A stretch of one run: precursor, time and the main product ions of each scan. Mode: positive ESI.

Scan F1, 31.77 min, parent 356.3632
strong (>30%): 338.375
medium (5-30%): 339.309 295.300 310.385 300.251 324.377 311.277 328.379
weak (<5%): 298.360 282.314

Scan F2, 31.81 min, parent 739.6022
strong (>30%): 721.684 399.355 665.688
medium (5-30%): 681.643 731.061 722.736 679.684 703.728 525.475 589.875

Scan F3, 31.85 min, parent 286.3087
strong (>30%): 268.286 269.215
medium (5-30%): 230.236

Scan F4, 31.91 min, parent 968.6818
strong (>30%): 227.154
medium (5-30%): 594.153 612.139 951.695 255.208 951.073 595.149
weak (<5%): 487.264 339.975 359.214

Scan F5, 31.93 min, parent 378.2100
strong (>30%): 360.316
medium (5-30%): 322.202 361.345 99.065 266.263 248.136 363.325 111.143 113.129 165.170

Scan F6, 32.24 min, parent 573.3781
strong (>30%): 555.499
medium (5-30%): 515.474 554.851 517.402 556.428 461.382 513.490 287.312 485.504 529.494

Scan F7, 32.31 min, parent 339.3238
strong (>30%): 95.085 109.101 97.101 123.116 121.101 135.116
medium (5-30%): 256.262 111.116 137.132 321.315

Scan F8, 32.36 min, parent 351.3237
strong (>30%): 137.132 351.322 109.101 123.116 183.137 333.314 95.085 151.147 113.059 165.163

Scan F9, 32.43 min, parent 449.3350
strong (>30%): 431.425
medium (5-30%): 391.484 389.407 393.323 413.464 432.488 151.199
weak (<5%): 403.383 290.306 430.499

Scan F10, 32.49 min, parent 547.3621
strong (>30%): 530.437 529.445
medium (5-30%): 489.500 491.404 419.165 475.339 528.460
weak (<5%): 501.516 512.450 511.354

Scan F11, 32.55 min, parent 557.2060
strong (>30%): 540.066 501.337
medium (5-30%): 183.171 340.086 538.583
weak (<5%): 445.386 548.871 499.505 540.735 457.460

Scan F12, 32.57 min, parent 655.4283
strong (>30%): 638.214
medium (5-30%): 597.647 599.285 281.221
weak (<5%): 435.402 313.140 529.396 337.309 370.456 595.481

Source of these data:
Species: Homo sapiens
Mass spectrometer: LTQ Orbitrap Velos
Study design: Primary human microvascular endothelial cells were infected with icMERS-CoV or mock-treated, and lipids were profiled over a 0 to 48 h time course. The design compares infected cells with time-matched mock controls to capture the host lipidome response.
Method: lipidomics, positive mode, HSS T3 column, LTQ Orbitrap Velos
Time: 12 h
Extract: MPLEx chloroform phase (lipids)
Material: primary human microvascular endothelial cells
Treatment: icMERS-CoV infection
Study: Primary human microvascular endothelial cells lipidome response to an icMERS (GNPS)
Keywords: omics, lipidomics, MERS-CoV
Accession: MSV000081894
